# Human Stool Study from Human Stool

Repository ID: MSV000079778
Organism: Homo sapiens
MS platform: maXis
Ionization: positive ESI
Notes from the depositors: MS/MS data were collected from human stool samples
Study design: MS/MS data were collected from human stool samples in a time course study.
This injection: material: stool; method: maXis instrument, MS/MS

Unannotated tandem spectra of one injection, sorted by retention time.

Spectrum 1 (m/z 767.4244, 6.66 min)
mz | 102.0633 | 124.0742 | 133.0792 | 144.0675 | 146.0859 | 166.0810 | 168.0935 | 177.1018 | 180.0910 | 221.1262
Abundance | 45 | 38 | 97 | 34 | 48 | 27 | 26 | 100 | 27 | 21

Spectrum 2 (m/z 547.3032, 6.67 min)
mz | 102.0620 | 124.0742 | 131.0556 | 133.0779 | 134.0834 | 144.0688 | 146.0854 | 155.0899 | 168.0963 | 177.1026
Abundance | 58 | 48 | 11 | 100 | 12 | 21 | 38 | 21 | 13 | 47

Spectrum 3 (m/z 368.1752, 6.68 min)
mz | 117.0655 | 131.0807 | 132.0060 | 160.0360 | 204.1674 | 219.1110 | 262.1544 | 308.1558 | 322.1721 | 368.1773
Abundance | 14 | 13 | 100 | 13 | 13 | 17 | 20 | 62 | 28 | 41

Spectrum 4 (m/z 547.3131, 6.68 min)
mz | 102.0642 | 124.0764 | 133.0812 | 134.0850 | 144.0718 | 146.0882 | 155.0926 | 166.0844 | 177.1054 | 221.1290
Abundance | 78 | 61 | 100 | 13 | 14 | 40 | 27 | 20 | 76 | 18

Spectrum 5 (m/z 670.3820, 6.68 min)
mz | 102.0642 | 124.0768 | 133.0810 | 146.0888 | 166.0833 | 168.0996 | 177.1050 | 180.0951 | 221.1307 | 368.1747
Abundance | 61 | 49 | 100 | 45 | 22 | 20 | 58 | 18 | 20 | 29

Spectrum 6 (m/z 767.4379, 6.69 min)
mz | 124.0768 | 133.0807 | 144.0716 | 146.0878 | 166.0858 | 177.1046 | 180.0945 | 188.0953 | 221.1312 | 368.1761
Abundance | 39 | 100 | 46 | 40 | 31 | 52 | 28 | 28 | 21 | 73

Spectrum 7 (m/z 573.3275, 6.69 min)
mz | 102.0639 | 124.0768 | 133.0807 | 144.0735 | 146.0885 | 155.0920 | 168.0972 | 177.1064 | 188.0967 | 221.1295
Abundance | 46 | 36 | 100 | 25 | 32 | 21 | 14 | 57 | 12 | 16

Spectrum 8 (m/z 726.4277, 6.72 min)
mz | 102.0668 | 124.0790 | 133.0845 | 144.0753 | 146.0915 | 155.0979 | 166.0885 | 177.1104 | 180.0997 | 309.1409
Abundance | 46 | 39 | 100 | 25 | 32 | 21 | 19 | 63 | 35 | 53

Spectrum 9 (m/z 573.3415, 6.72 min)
mz | 102.0670 | 124.0797 | 133.0847 | 144.0759 | 146.0914 | 155.0971 | 166.0855 | 168.1025 | 177.1099 | 221.1348
Abundance | 83 | 45 | 100 | 21 | 37 | 19 | 17 | 19 | 60 | 13

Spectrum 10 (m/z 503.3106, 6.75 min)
mz | 102.0697 | 124.0846 | 133.0858 | 137.0642 | 146.0942 | 160.0471 | 168.1001 | 177.1136 | 271.2064 | 282.1354
Abundance | 38 | 47 | 62 | 27 | 45 | 28 | 32 | 100 | 31 | 58

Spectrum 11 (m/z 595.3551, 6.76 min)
mz | 102.0684 | 124.0806 | 133.0868 | 177.1128 | 180.1028 | 303.1708 | 345.1828 | 470.2692 | 471.2731 | 595.3490
Abundance | 30 | 21 | 41 | 27 | 100 | 27 | 29 | 62 | 17 | 34

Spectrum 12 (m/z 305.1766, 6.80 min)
mz | 121.0832 | 123.1197 | 138.0910 | 153.0378 | 156.0731 | 164.0586 | 175.0269 | 180.0946 | 187.0377 | 198.0921
Abundance | 39 | 21 | 21 | 20 | 25 | 19 | 27 | 100 | 19 | 20

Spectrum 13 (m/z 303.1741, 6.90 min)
mz | 96.0838 | 120.0841 | 121.0896 | 138.0908 | 147.1245 | 149.0970 | 180.1044 | 181.1065 | 203.1024 | 215.1133
Abundance | 25 | 18 | 42 | 23 | 17 | 85 | 100 | 21 | 21 | 16

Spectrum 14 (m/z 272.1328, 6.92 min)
mz | 115.0564 | 135.0465 | 137.0874 | 143.0518 | 159.0461 | 171.0468 | 173.0613 | 201.0578 | 202.0605 | 272.1313
Abundance | 44 | 48 | 6 | 36 | 8 | 32 | 13 | 100 | 13 | 12

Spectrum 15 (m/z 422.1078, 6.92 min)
mz | 130.0677 | 166.0888 | 180.1044 | 258.0371 | 286.0311 | 287.0336 | 288.0291 | 295.1486 | 296.1531 | 318.0587
Abundance | 15 | 26 | 9 | 20 | 100 | 21 | 32 | 65 | 18 | 20

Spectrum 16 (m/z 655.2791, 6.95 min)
mz | 102.0674 | 124.0812 | 133.0872 | 146.0936 | 155.0991 | 168.1084 | 177.1128 | 180.1003 | 596.2658 | 655.2795
Abundance | 4 | 3 | 6 | 2 | 1 | 3 | 5 | 2 | 3 | 100

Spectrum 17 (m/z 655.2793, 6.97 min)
mz | 102.0690 | 124.0812 | 133.0850 | 146.0937 | 166.0927 | 168.1038 | 177.1115 | 180.1031 | 361.1756 | 655.2776
Abundance | 23 | 9 | 27 | 10 | 8 | 11 | 15 | 15 | 6 | 100

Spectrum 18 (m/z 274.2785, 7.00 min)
mz | 102.0935 | 106.0873 | 115.0559 | 143.0497 | 201.0533 | 212.2394 | 230.2507 | 256.2662 | 257.2715 | 274.2778
Abundance | 3 | 8 | 2 | 3 | 3 | 2 | 6 | 19 | 4 | 100

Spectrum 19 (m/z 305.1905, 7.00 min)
mz | 134.0986 | 149.1324 | 155.0899 | 162.0948 | 180.1033 | 181.1143 | 183.0819 | 218.0984 | 228.1514 | 262.0743
Abundance | 19 | 17 | 17 | 18 | 100 | 35 | 27 | 25 | 17 | 17

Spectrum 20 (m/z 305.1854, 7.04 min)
mz | 91.0533 | 94.0632 | 120.0801 | 121.0906 | 122.0919 | 138.0898 | 162.0924 | 164.0096 | 180.1017 | 181.1025
Abundance | 7 | 8 | 16 | 17 | 8 | 12 | 11 | 8 | 100 | 18

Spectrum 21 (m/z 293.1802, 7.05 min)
mz | 108.0797 | 109.0625 | 121.0608 | 122.0930 | 150.0876 | 151.0959 | 168.0979 | 177.0840 | 178.0773 | 203.0899
Abundance | 100 | 16 | 14 | 38 | 32 | 28 | 99 | 18 | 12 | 12

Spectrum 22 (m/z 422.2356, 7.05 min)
mz | 108.0780 | 130.0627 | 131.0653 | 150.0875 | 168.0985 | 169.1013 | 180.0976 | 275.1690 | 293.1792
Abundance | 6 | 100 | 11 | 4 | 43 | 4 | 27 | 3 | 9

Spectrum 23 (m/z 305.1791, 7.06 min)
mz | 106.9966 | 120.0770 | 126.0897 | 136.1100 | 138.0866 | 149.0932 | 162.0896 | 171.1045 | 180.0966 | 181.1013
Abundance | 19 | 18 | 27 | 19 | 28 | 16 | 22 | 21 | 100 | 20

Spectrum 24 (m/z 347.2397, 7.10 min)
mz | 130.0677 | 149.0729 | 161.0740 | 175.0899 | 192.0690 | 218.0841 | 221.0966 | 287.2161 | 330.2127 | 347.2396
Abundance | 19 | 42 | 19 | 61 | 22 | 40 | 39 | 40 | 16 | 100

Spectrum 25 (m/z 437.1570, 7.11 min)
mz | 153.0725 | 178.0798 | 180.0829 | 190.0681 | 192.0719 | 206.0879 | 207.0947 | 208.0984 | 235.1019 | 267.2117
Abundance | 11 | 14 | 42 | 29 | 12 | 23 | 100 | 17 | 29 | 11

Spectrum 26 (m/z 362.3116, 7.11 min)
mz | 91.0550 | 131.0871 | 135.1157 | 171.1165 | 175.1153 | 213.1409 | 270.2451 | 271.2561 | 281.2271 | 362.3110
Abundance | 28 | 7 | 8 | 8 | 7 | 9 | 81 | 20 | 10 | 100

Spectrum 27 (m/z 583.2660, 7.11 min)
mz | 102.0679 | 133.0904 | 150.1231 | 177.1143 | 180.1078 | 297.1272 | 298.1343 | 299.1408 | 355.2671 | 583.2640
Abundance | 10 | 15 | 10 | 12 | 24 | 100 | 16 | 17 | 15 | 60

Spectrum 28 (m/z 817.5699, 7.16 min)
mz | 133.0835 | 180.0977 | 305.1811 | 337.2458 | 338.2509 | 355.2573 | 356.2596 | 357.2624 | 373.2674 | 374.2713
Abundance | 7 | 16 | 6 | 7 | 4 | 100 | 34 | 4 | 49 | 21

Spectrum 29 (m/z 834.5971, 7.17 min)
mz | 155.0683 | 180.0956 | 355.2583 | 356.2606 | 370.1971 | 373.2677 | 374.2727 | 391.2817 | 426.3166 | 431.2727
Abundance | 20 | 16 | 89 | 28 | 13 | 100 | 26 | 12 | 35 | 15

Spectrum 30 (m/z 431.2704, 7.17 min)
mz | 121.0610 | 136.1091 | 175.1043 | 255.1996 | 273.2206 | 275.2326 | 395.2857 | 413.3030 | 429.2943 | 431.2686
Abundance | 12 | 10 | 17 | 15 | 17 | 10 | 10 | 10 | 10 | 100

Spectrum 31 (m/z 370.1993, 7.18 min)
mz | 132.0093 | 145.0969 | 159.1128 | 185.1287 | 213.1578 | 239.1761 | 254.1964 | 310.1786 | 324.1946 | 355.2566
Abundance | 100 | 41 | 58 | 35 | 52 | 35 | 38 | 83 | 47 | 95

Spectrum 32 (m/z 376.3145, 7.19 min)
mz | 119.0841 | 157.0999 | 175.1467 | 210.1332 | 228.1812 | 240.1775 | 255.2005 | 355.2587 | 356.2618 | 359.2889
Abundance | 32 | 25 | 22 | 24 | 25 | 27 | 24 | 35 | 100 | 42

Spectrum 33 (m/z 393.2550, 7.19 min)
mz | 105.0704 | 133.0993 | 148.1157 | 155.0658 | 213.1652 | 221.0651 | 249.0583 | 267.0722 | 355.2575 | 393.2567
Abundance | 33 | 40 | 37 | 72 | 56 | 31 | 38 | 39 | 47 | 100

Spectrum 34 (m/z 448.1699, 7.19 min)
mz | 121.0625 | 130.0658 | 149.0527 | 159.1083 | 160.0735 | 175.1450 | 180.0975 | 282.1070 | 283.1094 | 300.1206
Abundance | 21 | 20 | 28 | 23 | 100 | 18 | 24 | 56 | 17 | 28

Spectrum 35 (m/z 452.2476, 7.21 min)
mz | 130.0636 | 132.0776 | 160.0731 | 161.0761 | 168.0988 | 180.0987
Abundance | 13 | 5 | 100 | 10 | 9 | 10

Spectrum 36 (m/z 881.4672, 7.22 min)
mz | 143.0645 | 155.0701 | 180.0959 | 199.0934 | 464.2130 | 465.2181 | 474.2362 | 589.2960 | 590.2894 | 881.4695
Abundance | 16 | 38 | 22 | 16 | 100 | 16 | 22 | 46 | 43 | 30

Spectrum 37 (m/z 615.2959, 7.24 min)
mz | 121.0640 | 124.0753 | 133.0832 | 168.0989 | 180.0991 | 303.1635 | 324.1552 | 342.1662 | 490.2175 | 491.2190
Abundance | 14 | 14 | 16 | 14 | 100 | 18 | 14 | 37 | 76 | 19

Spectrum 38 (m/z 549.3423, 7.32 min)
mz | 132.0791 | 134.0958 | 180.1013 | 181.1044 | 257.1638 | 258.1656 | 299.1746 | 305.1861 | 424.2567 | 547.3724
Abundance | 4 | 24 | 100 | 16 | 38 | 6 | 5 | 6 | 4 | 3

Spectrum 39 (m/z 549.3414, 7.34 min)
mz | 124.0765 | 132.0802 | 134.0967 | 180.1009 | 181.1041 | 257.1630 | 258.1676 | 299.1787 | 300.1757 | 424.2600
Abundance | 4 | 6 | 26 | 100 | 19 | 42 | 8 | 4 | 5 | 4

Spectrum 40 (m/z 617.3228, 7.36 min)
mz | 168.1022 | 180.1002 | 198.0564 | 202.0828 | 313.1513 | 314.1490 | 315.1629 | 325.1485 | 329.0943 | 615.3176
Abundance | 34 | 100 | 18 | 36 | 55 | 17 | 16 | 29 | 20 | 17

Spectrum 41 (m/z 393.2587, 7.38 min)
mz | 123.0446 | 131.0868 | 133.0617 | 147.1149 | 155.0690 | 173.1271 | 322.1023 | 333.2383 | 391.2397 | 393.2578
Abundance | 9 | 10 | 9 | 9 | 14 | 13 | 9 | 13 | 18 | 100

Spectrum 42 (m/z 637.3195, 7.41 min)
mz | 180.1005 | 345.1418 | 346.1457 | 347.1502
Abundance | 19 | 100 | 20 | 5

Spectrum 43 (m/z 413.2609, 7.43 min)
mz | 119.0853 | 159.1160 | 161.0892 | 173.1294 | 198.1312 | 201.1561 | 227.1342 | 315.1099 | 397.2998 | 413.2621
Abundance | 8 | 10 | 7 | 7 | 6 | 9 | 8 | 7 | 7 | 100

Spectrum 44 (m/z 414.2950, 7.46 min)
mz | 118.0836 | 125.0956 | 133.0979 | 145.0973 | 147.1149 | 161.0988 | 161.1300 | 168.1031 | 271.2064 | 287.2013
Abundance | 38 | 38 | 57 | 70 | 70 | 58 | 100 | 51 | 46 | 43

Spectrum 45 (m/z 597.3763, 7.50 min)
mz | 126.0926 | 138.0919 | 180.1074 | 181.1069 | 182.1082 | 303.1725 | 305.1894 | 306.1917
Abundance | 8 | 3 | 100 | 48 | 4 | 5 | 26 | 5

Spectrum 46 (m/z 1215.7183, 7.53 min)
mz | 202.0853 | 315.1725 | 316.1747 | 327.1717 | 328.1750 | 617.3409 | 618.3466 | 619.3560 | 620.3585 | 621.3608
Abundance | 9 | 53 | 8 | 22 | 6 | 7 | 4 | 100 | 39 | 8

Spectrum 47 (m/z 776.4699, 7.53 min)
mz | 180.1036 | 181.1074 | 303.1772 | 305.1903 | 359.2028 | 360.2059 | 484.2882 | 485.2918 | 486.2947
Abundance | 100 | 13 | 7 | 13 | 25 | 7 | 78 | 28 | 5

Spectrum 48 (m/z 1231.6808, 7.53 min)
mz | 155.0723 | 367.1596 | 456.2180 | 510.2355 | 511.2379 | 633.3026 | 635.3215 | 636.3232 | 637.3245 | 1231.6863
Abundance | 24 | 13 | 18 | 61 | 13 | 16 | 100 | 42 | 13 | 46

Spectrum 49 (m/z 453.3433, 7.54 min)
mz | 126.0943 | 135.1170 | 140.0696 | 159.1156 | 180.1050 | 224.0636 | 355.2696 | 367.1589 | 413.2698 | 414.2713
Abundance | 17 | 21 | 14 | 14 | 17 | 14 | 15 | 14 | 100 | 33

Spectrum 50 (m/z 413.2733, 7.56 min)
mz | 131.0887 | 135.1203 | 159.1194 | 161.1344 | 255.2129 | 263.2086 | 357.2833 | 394.2157 | 398.3473 | 413.2728
Abundance | 3 | 4 | 4 | 3 | 8 | 3 | 3 | 3 | 4 | 100

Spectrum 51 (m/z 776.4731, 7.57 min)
mz | 126.0929 | 180.1043 | 181.1073 | 303.1719 | 305.1894 | 359.2011 | 360.2023 | 484.2882 | 485.2918 | 486.2964
Abundance | 5 | 100 | 11 | 5 | 11 | 23 | 5 | 71 | 25 | 7

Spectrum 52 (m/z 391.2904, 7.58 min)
mz | 145.1028 | 147.1189 | 159.1179 | 161.1340 | 213.1661 | 215.1827 | 309.2613 | 327.2721 | 337.2583 | 355.2689
Abundance | 37 | 67 | 43 | 55 | 38 | 57 | 70 | 55 | 47 | 100

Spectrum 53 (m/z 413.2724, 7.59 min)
mz | 107.0833 | 133.1005 | 135.1180 | 145.1031 | 159.1185 | 169.1026 | 191.1145 | 295.2474 | 357.2814 | 413.2727
Abundance | 13 | 13 | 17 | 23 | 19 | 13 | 13 | 12 | 24 | 100

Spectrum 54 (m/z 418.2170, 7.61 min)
mz | 130.0660 | 131.0677 | 133.1024 | 135.1186 | 229.1360 | 273.1647 | 289.1565 | 290.1630 | 301.1589 | 302.1647
Abundance | 100 | 10 | 18 | 11 | 36 | 10 | 70 | 16 | 36 | 15

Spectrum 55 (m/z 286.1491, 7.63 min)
mz | 115.0564 | 135.0461 | 143.0511 | 144.0542 | 159.0459 | 171.0462 | 173.0613 | 201.0581 | 202.0600 | 286.1477
Abundance | 27 | 30 | 28 | 4 | 7 | 23 | 9 | 100 | 13 | 11

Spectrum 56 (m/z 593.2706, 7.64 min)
mz | 180.1035 | 308.1296 | 309.1321 | 310.1364 | 326.1407 | 327.1435 | 345.1864
Abundance | 16 | 100 | 23 | 3 | 15 | 4 | 3

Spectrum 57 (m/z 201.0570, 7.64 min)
mz | 115.0555 | 116.0590 | 117.0707 | 143.0493 | 147.0219 | 159.0429 | 171.0454 | 171.0817 | 173.0593 | 201.0552
Abundance | 100 | 23 | 10 | 49 | 7 | 14 | 13 | 8 | 16 | 21

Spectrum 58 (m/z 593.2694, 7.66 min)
mz | 180.1035 | 308.1291 | 309.1324 | 310.1369 | 326.1392 | 327.1393
Abundance | 9 | 100 | 21 | 3 | 16 | 3

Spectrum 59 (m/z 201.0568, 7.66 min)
mz | 66.9037 | 115.0561 | 116.0588 | 122.0527 | 140.0011 | 143.0514 | 144.0566 | 171.0453 | 173.0607 | 201.0561
Abundance | 6 | 100 | 15 | 6 | 6 | 21 | 6 | 11 | 9 | 13

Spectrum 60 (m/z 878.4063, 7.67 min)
mz | 308.1297 | 309.1326 | 326.1397
Abundance | 100 | 17 | 13

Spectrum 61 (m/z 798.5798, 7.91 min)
mz | 309.2547 | 337.2487 | 355.2584 | 356.2609 | 373.2700 | 374.2725 | 391.2791 | 392.2823 | 409.1690 | 413.2615
Abundance | 22 | 12 | 37 | 13 | 85 | 27 | 100 | 33 | 19 | 46

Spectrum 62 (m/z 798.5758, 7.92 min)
mz | 309.2520 | 337.2504 | 355.2591 | 356.2624 | 373.2678 | 374.2687 | 391.2792 | 392.2812 | 409.1710 | 413.2611
Abundance | 19 | 14 | 39 | 7 | 87 | 21 | 100 | 29 | 19 | 35

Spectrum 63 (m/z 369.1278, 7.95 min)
mz | 117.0317 | 136.0485 | 137.0570 | 145.0264 | 146.0297 | 151.0724 | 161.0579 | 177.0513 | 253.0811 | 285.1073
Abundance | 15 | 7 | 8 | 61 | 9 | 7 | 29 | 100 | 13 | 17

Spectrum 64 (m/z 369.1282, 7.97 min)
mz | 117.0319 | 145.0263 | 146.0303 | 149.0570 | 151.0741 | 161.0568 | 177.0518 | 178.0547 | 253.0817 | 285.1067
Abundance | 15 | 69 | 11 | 9 | 9 | 19 | 100 | 8 | 18 | 20

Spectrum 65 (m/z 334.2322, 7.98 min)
mz | 107.0475 | 112.0728 | 123.0419 | 137.0572 | 147.1138 | 149.0572 | 149.0916 | 163.0716 | 249.1407 | 334.2328
Abundance | 4 | 8 | 35 | 3 | 5 | 7 | 5 | 5 | 4 | 100

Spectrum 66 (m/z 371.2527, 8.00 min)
mz | 117.0316 | 145.0257 | 146.0306 | 147.1137 | 149.0579 | 161.0567 | 177.0515 | 178.0549 | 253.0825 | 285.1060
Abundance | 19 | 66 | 13 | 13 | 10 | 22 | 100 | 10 | 16 | 15

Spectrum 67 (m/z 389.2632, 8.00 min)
mz | 145.0983 | 147.1144 | 161.1296 | 199.1439 | 213.1601 | 307.2371 | 325.2478 | 326.2506 | 353.2425 | 371.2525
Abundance | 48 | 99 | 22 | 32 | 27 | 28 | 100 | 26 | 31 | 23

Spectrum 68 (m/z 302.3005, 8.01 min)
mz | 105.0662 | 106.0843 | 135.0419 | 161.1233 | 180.0983 | 215.1455 | 259.2672 | 284.2867 | 285.2870 | 302.3007
Abundance | 6 | 16 | 6 | 11 | 10 | 6 | 6 | 10 | 11 | 100

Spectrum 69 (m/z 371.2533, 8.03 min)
mz | 117.0313 | 145.0264 | 147.1139 | 161.0569 | 177.0513 | 178.0550 | 268.2587 | 269.2610 | 285.1074 | 325.2445
Abundance | 14 | 47 | 23 | 17 | 55 | 15 | 100 | 20 | 12 | 14

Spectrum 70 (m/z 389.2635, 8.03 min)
mz | 145.0986 | 147.1142 | 161.1296 | 199.1440 | 211.1436 | 213.1590 | 307.2366 | 325.2476 | 353.2417 | 371.2523
Abundance | 43 | 95 | 20 | 32 | 20 | 27 | 31 | 100 | 35 | 21

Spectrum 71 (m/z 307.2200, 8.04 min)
mz | 98.9755 | 121.0929 | 138.0881 | 152.0575 | 167.0528 | 180.0999 | 181.0615 | 244.1629 | 265.1473 | 307.2207
Abundance | 29 | 22 | 18 | 14 | 15 | 31 | 13 | 19 | 14 | 100

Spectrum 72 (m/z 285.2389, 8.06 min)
mz | 91.0522 | 93.0693 | 95.0854 | 105.0683 | 107.0834 | 109.1001 | 121.0995 | 123.1141 | 133.1000 | 135.1133
Abundance | 37 | 49 | 100 | 39 | 55 | 63 | 53 | 27 | 30 | 40

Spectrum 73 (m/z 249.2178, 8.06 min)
mz | 91.0532 | 93.0698 | 95.0839 | 105.0678 | 107.0839 | 109.0997 | 121.0982 | 122.1044 | 135.1140 | 249.2171
Abundance | 54 | 33 | 100 | 30 | 51 | 31 | 50 | 37 | 39 | 46

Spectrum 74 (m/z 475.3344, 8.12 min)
mz | 109.1004 | 135.1148 | 137.0942 | 149.0939 | 149.1299 | 159.1117 | 165.0878 | 166.0911 | 205.1180 | 215.1688
Abundance | 4 | 7 | 13 | 8 | 4 | 7 | 100 | 11 | 4 | 4

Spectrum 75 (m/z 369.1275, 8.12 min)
mz | 117.0307 | 137.0573 | 145.0264 | 151.0717 | 161.0568 | 177.0522 | 178.0545 | 253.0796 | 268.2558 | 285.1058
Abundance | 15 | 16 | 86 | 9 | 23 | 100 | 11 | 28 | 13 | 16

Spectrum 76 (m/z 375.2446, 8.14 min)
mz | 145.0973 | 147.1171 | 159.1147 | 171.1134 | 213.1610 | 315.2232 | 337.2464 | 341.2784 | 355.2543 | 375.2437
Abundance | 43 | 49 | 60 | 50 | 47 | 40 | 58 | 40 | 87 | 100

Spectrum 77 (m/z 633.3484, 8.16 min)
mz | 107.0529 | 130.0870 | 133.0926 | 146.0229 | 180.1017 | 243.1443 | 249.1541 | 335.2255 | 411.2384 | 633.3465
Abundance | 16 | 36 | 18 | 18 | 20 | 19 | 17 | 19 | 17 | 100

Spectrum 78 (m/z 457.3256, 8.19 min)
mz | 135.1145 | 145.0967 | 147.1130 | 149.0951 | 149.1301 | 163.1440 | 177.1605 | 187.1427 | 189.1604 | 201.1587
Abundance | 34 | 36 | 35 | 37 | 42 | 54 | 46 | 100 | 54 | 82

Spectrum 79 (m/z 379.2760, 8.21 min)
mz | 70.9729 | 147.0745 | 171.1109 | 185.1231 | 199.1281 | 251.1719 | 269.1441 | 280.1527 | 283.2420 | 379.2769
Abundance | 12 | 12 | 19 | 20 | 11 | 14 | 15 | 12 | 14 | 100

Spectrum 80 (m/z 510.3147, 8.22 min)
mz | 121.0985 | 145.1000 | 147.1159 | 161.1290 | 218.0763 | 236.0869 | 321.2536 | 339.2599 | 492.3055 | 493.2993
Abundance | 32 | 35 | 35 | 34 | 34 | 69 | 37 | 80 | 100 | 35

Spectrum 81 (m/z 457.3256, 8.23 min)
mz | 119.0846 | 165.0885 | 177.1598 | 187.1451 | 189.1599 | 191.1753 | 201.1612 | 205.1551 | 219.1680 | 457.3269
Abundance | 66 | 72 | 100 | 77 | 78 | 86 | 71 | 62 | 68 | 67

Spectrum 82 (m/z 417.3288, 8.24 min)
mz | 119.0838 | 147.1140 | 149.0940 | 159.1154 | 169.0976 | 215.1744 | 255.2043 | 271.2012 | 273.2188 | 381.3090
Abundance | 61 | 50 | 46 | 56 | 59 | 48 | 66 | 44 | 100 | 48

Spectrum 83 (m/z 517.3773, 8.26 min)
mz | 135.1070 | 145.1000 | 219.1389 | 249.1524 | 487.3718 | 501.3228 | 514.3490 | 515.3120 | 515.3606 | 517.3774
Abundance | 12 | 14 | 25 | 13 | 14 | 13 | 13 | 24 | 35 | 100

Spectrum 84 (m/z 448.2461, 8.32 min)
mz | 91.0534 | 116.0694 | 132.0091 | 133.1007 | 137.0589 | 151.0739 | 177.0880 | 388.2222 | 402.2390 | 448.2449
Abundance | 20 | 27 | 100 | 21 | 18 | 20 | 19 | 43 | 34 | 21

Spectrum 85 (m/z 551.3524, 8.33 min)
mz | 124.0730 | 126.0897 | 136.1093 | 180.0991 | 181.1020 | 259.1771 | 260.1797 | 301.1869 | 426.2681 | 427.2721
Abundance | 6 | 6 | 52 | 100 | 14 | 44 | 9 | 8 | 15 | 8

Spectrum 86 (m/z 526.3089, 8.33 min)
mz | 145.0992 | 149.1296 | 159.1108 | 199.1443 | 215.1738 | 309.2536 | 310.2560 | 337.2463 | 355.2567 | 373.2697
Abundance | 55 | 19 | 16 | 21 | 17 | 100 | 31 | 40 | 61 | 19

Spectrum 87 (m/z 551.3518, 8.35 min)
mz | 124.0742 | 126.0900 | 136.1101 | 137.1134 | 180.0987 | 181.1035 | 259.1761 | 260.1779 | 301.1846 | 426.2670
Abundance | 6 | 8 | 43 | 7 | 100 | 8 | 33 | 10 | 8 | 15

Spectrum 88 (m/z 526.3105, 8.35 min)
mz | 107.0850 | 135.1142 | 145.0980 | 213.1627 | 215.1756 | 217.1555 | 235.1651 | 293.2136 | 309.2538 | 355.2553
Abundance | 24 | 24 | 36 | 26 | 25 | 31 | 26 | 23 | 100 | 41

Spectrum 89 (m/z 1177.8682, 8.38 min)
mz | 339.2647 | 357.2776 | 358.2789 | 359.2816 | 375.2861 | 376.2890 | 785.5859 | 786.5873
Abundance | 6 | 100 | 28 | 4 | 20 | 6 | 18 | 8

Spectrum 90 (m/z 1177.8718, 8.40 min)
mz | 339.2647 | 357.2794 | 358.2799 | 359.2815 | 375.2862 | 376.2887 | 393.2952 | 767.5728 | 785.5875 | 786.5884
Abundance | 15 | 100 | 73 | 7 | 50 | 10 | 5 | 5 | 28 | 19

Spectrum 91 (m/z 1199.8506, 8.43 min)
mz | 413.2598 | 415.2775 | 416.2800 | 417.2843 | 433.2873 | 434.2924 | 807.5640 | 808.5707
Abundance | 3 | 100 | 26 | 4 | 18 | 5 | 13 | 7

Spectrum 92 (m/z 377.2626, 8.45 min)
mz | 107.0844 | 109.1003 | 119.0845 | 133.0996 | 135.1145 | 147.1142 | 161.1304 | 215.1764 | 357.2741 | 377.2615
Abundance | 44 | 32 | 37 | 36 | 54 | 49 | 62 | 46 | 100 | 48

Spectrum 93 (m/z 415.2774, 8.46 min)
mz | 119.0838 | 147.1130 | 159.1136 | 161.1287 | 337.2456 | 355.2565 | 356.2631 | 397.3086 | 413.2616 | 415.2723
Abundance | 27 | 12 | 11 | 9 | 11 | 21 | 8 | 8 | 100 | 28

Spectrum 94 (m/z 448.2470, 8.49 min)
mz | 116.0688 | 119.0840 | 132.0100 | 147.1106 | 149.1286 | 151.0719 | 177.0897 | 337.2482 | 388.2230 | 402.2402
Abundance | 61 | 33 | 100 | 35 | 43 | 41 | 33 | 37 | 50 | 49

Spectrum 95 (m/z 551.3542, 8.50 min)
mz | 124.0743 | 136.1105 | 137.1145 | 180.0996 | 181.1021 | 259.1767 | 260.1792 | 305.1822 | 426.2699
Abundance | 3 | 28 | 4 | 100 | 14 | 21 | 4 | 4 | 7

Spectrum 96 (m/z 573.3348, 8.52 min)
mz | 146.0559 | 148.0716 | 202.0809 | 283.1686 | 315.1642 | 316.1684 | 327.1649 | 328.1667 | 448.2429 | 573.3328
Abundance | 20 | 31 | 93 | 10 | 100 | 26 | 47 | 15 | 10 | 28

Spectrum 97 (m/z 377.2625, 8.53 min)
mz | 119.0830 | 121.0987 | 147.1133 | 161.1291 | 175.1471 | 215.1790 | 304.1257 | 321.1523 | 357.2719 | 377.2609
Abundance | 30 | 30 | 30 | 32 | 27 | 28 | 31 | 30 | 48 | 100

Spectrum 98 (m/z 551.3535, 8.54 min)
mz | 126.0909 | 136.1109 | 137.1151 | 180.0993 | 181.1029 | 259.1760 | 260.1765 | 261.1921 | 426.2668
Abundance | 3 | 40 | 6 | 100 | 14 | 12 | 3 | 5 | 4

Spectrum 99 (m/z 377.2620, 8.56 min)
mz | 133.0996 | 135.1172 | 149.1327 | 159.1130 | 175.1421 | 189.1648 | 201.1579 | 321.1558 | 357.2768 | 377.2622
Abundance | 33 | 33 | 28 | 37 | 35 | 34 | 36 | 34 | 39 | 100

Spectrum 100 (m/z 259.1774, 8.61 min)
mz | 122.0952 | 134.0955 | 185.1190 | 188.1062 | 200.0918 | 213.1083 | 215.1155 | 229.1311 | 230.1373 | 259.1769
Abundance | 34 | 40 | 20 | 36 | 25 | 22 | 100 | 37 | 60 | 44

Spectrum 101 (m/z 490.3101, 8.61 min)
mz | 149.0912 | 166.0493 | 242.1151 | 354.2381 | 355.2465 | 372.2468 | 372.2957 | 373.2549 | 487.3337 | 488.3374
Abundance | 12 | 12 | 20 | 42 | 16 | 100 | 13 | 25 | 12 | 15

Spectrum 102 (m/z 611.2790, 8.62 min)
mz | 177.1155 | 180.0952 | 207.0914 | 297.0880 | 301.1479 | 485.2621 | 552.2685 | 609.3700 | 609.3811 | 611.2777
Abundance | 15 | 24 | 16 | 15 | 17 | 17 | 23 | 15 | 15 | 100

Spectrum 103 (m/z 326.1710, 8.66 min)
mz | 98.0589 | 103.0526 | 104.0563 | 124.0759 | 131.0470 | 150.0891 | 161.0565 | 165.1126 | 227.1003 | 326.1697
Abundance | 46 | 49 | 14 | 10 | 100 | 74 | 31 | 52 | 11 | 13

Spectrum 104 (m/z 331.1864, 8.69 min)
mz | 173.0569 | 191.1046 | 197.0952 | 203.1018 | 215.1035 | 225.1257 | 229.1192 | 243.1331 | 267.1705 | 285.1810
Abundance | 21 | 27 | 26 | 28 | 100 | 37 | 19 | 20 | 35 | 55

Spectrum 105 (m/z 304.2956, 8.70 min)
mz | 131.0819 | 157.0447 | 170.0289 | 180.1085 | 209.1044 | 211.1357 | 212.2353 | 223.1199 | 276.1456 | 304.2937
Abundance | 13 | 11 | 10 | 14 | 17 | 10 | 100 | 16 | 14 | 73

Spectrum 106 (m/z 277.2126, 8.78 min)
mz | 105.0739 | 122.0339 | 133.1009 | 137.0582 | 138.0582 | 147.1174 | 149.0195 | 180.0930 | 211.1505 | 215.0983
Abundance | 8 | 28 | 9 | 100 | 17 | 8 | 10 | 7 | 8 | 8

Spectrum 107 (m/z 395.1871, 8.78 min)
mz | 91.0534 | 99.0428 | 123.0424 | 126.0906 | 131.0852 | 155.0673 | 229.1672 | 257.0491 | 283.2567 | 353.1786
Abundance | 27 | 20 | 19 | 22 | 22 | 100 | 16 | 17 | 16 | 23

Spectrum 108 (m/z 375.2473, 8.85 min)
mz | 130.0648 | 136.1095 | 149.0938 | 200.1375 | 201.0947 | 251.1499 | 252.1476 | 315.2278 | 357.2381 | 375.2453
Abundance | 8 | 8 | 17 | 6 | 7 | 27 | 8 | 15 | 6 | 100

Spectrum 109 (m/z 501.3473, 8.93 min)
mz | 95.0840 | 135.1188 | 169.1024 | 211.1398 | 229.7783 | 245.1520 | 247.1625 | 253.1629 | 499.3471 | 501.3500
Abundance | 11 | 11 | 10 | 9 | 9 | 12 | 10 | 10 | 30 | 100

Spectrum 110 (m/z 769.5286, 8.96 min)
mz | 155.0690 | 165.0866 | 189.0932 | 590.4147 | 591.4146 | 608.4266 | 609.4364 | 626.4398 | 715.4968 | 733.5101
Abundance | 22 | 72 | 22 | 100 | 88 | 72 | 29 | 38 | 37 | 24

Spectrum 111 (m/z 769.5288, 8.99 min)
mz | 146.0907 | 375.2420 | 590.4146 | 591.4251 | 607.4134 | 608.4210 | 626.4363 | 715.4995 | 716.4969 | 733.5087
Abundance | 14 | 14 | 100 | 47 | 14 | 39 | 17 | 26 | 19 | 16

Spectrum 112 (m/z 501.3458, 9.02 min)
mz | 119.0850 | 131.0819 | 149.0972 | 335.2559 | 382.1790 | 415.3007 | 499.2618 | 499.3146 | 499.3648 | 501.3472
Abundance | 12 | 12 | 12 | 15 | 20 | 17 | 11 | 23 | 36 | 100

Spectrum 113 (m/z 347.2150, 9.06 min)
mz | 133.1056 | 137.0987 | 147.1154 | 158.1073 | 161.1294 | 164.0810 | 165.0885 | 189.1238 | 199.1443 | 347.2175
Abundance | 14 | 11 | 13 | 12 | 9 | 15 | 100 | 11 | 11 | 16

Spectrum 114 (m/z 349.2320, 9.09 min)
mz | 98.9768 | 109.0991 | 119.0829 | 131.0842 | 137.0961 | 143.0875 | 165.0862 | 267.1582 | 347.2302 | 349.2316
Abundance | 12 | 10 | 12 | 14 | 10 | 11 | 37 | 16 | 10 | 100

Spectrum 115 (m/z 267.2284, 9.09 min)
mz | 91.0541 | 93.0698 | 95.0847 | 98.9814 | 105.0646 | 107.0844 | 109.1002 | 121.1009 | 135.1164 | 149.1303
Abundance | 36 | 47 | 100 | 65 | 30 | 61 | 80 | 62 | 78 | 53

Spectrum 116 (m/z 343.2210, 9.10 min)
mz | 95.0847 | 107.0837 | 109.0997 | 121.0998 | 123.1174 | 135.1168 | 149.0938 | 189.1565 | 259.1504 | 343.2202
Abundance | 10 | 11 | 26 | 31 | 10 | 27 | 13 | 11 | 10 | 100

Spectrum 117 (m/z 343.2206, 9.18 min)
mz | 95.0825 | 122.1006 | 146.1438 | 165.1070 | 183.1173 | 192.1122 | 213.1278 | 266.2120 | 269.1877 | 343.2222
Abundance | 13 | 12 | 14 | 13 | 12 | 12 | 12 | 12 | 16 | 100

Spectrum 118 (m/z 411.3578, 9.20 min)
mz | 99.0474 | 149.0941 | 174.0995 | 175.1092 | 188.1175 | 189.1250 | 190.1268 | 203.1413 | 220.1659 | 411.3573
Abundance | 7 | 83 | 19 | 27 | 8 | 100 | 29 | 16 | 8 | 7
